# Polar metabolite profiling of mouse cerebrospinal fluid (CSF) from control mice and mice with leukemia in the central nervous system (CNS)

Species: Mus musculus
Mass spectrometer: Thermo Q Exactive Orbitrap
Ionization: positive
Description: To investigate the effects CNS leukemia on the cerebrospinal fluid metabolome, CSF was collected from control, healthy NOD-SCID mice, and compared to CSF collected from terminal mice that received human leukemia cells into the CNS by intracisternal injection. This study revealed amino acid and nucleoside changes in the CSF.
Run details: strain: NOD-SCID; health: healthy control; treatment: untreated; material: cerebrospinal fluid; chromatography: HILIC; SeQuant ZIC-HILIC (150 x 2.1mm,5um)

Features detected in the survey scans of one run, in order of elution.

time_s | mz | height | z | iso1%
246 | 166.050 | 2.2e5 | - | -
248 | 230.065 | 1.5e6 | - | -
248 | 841.948 | 9.0e5 | - | -
248 | 209.102 | 6.6e5 | - | -
248 | 291.154 | 4.4e5 | - | -
248 | 191.081 | 2.6e5 | - | -
250 | 843.945 | 2.6e5 | - | -
251 | 270.096 | 2.7e6 | 1 | 14
251 | 74.060 | 1.6e6 | - | -
251 | 191.102 | 4.4e5 | - | -
251 | 295.149 | 3.9e5 | - | -
251 | 206.083 | 3.3e5 | - | -
251 | 352.065 | 2.2e5 | - | -
253 | 138.055 | 1.8e6 | 1 | 10
253 | 257.090 | 3.7e5 | - | -
253 | 335.105 | 2.1e5 | - | -
254 | 300.071 | 4.6e5 | - | -
254 | 318.165 | 2.8e5 | - | -
254 | 227.066 | 2.7e5 | - | -
254 | 126.066 | 2.4e5 | - | -
254 | 236.076 | 2.1e5 | - | -
256 | 203.055 | 1.9e6 | 1 | 11
256 | 448.975 | 1.7e6 | - | -
256 | 353.115 | 1.0e6 | - | -
256 | 291.174 | 6.4e5 | - | -
256 | 185.044 | 6.2e5 | - | -
256 | 282.060 | 4.4e5 | - | -
256 | 287.140 | 3.2e5 | - | -
256 | 214.118 | 3.2e5 | - | -
256 | 218.065 | 2.2e5 | - | -
256 | 221.058 | 2.2e5 | - | -
256 | 210.076 | 2.1e5 | - | -
257 | 258.144 | 2.1e6 | 1 | 13
257 | 260.076 | 5.8e5 | - | -
257 | 341.097 | 5.2e5 | - | -
257 | 262.201 | 4.6e5 | - | -
257 | 355.074 | 4.4e5 | - | -
257 | 449.968 | 4.3e5 | - | -
257 | 842.951 | 3.3e5 | - | -
257 | 331.130 | 2.8e5 | - | -
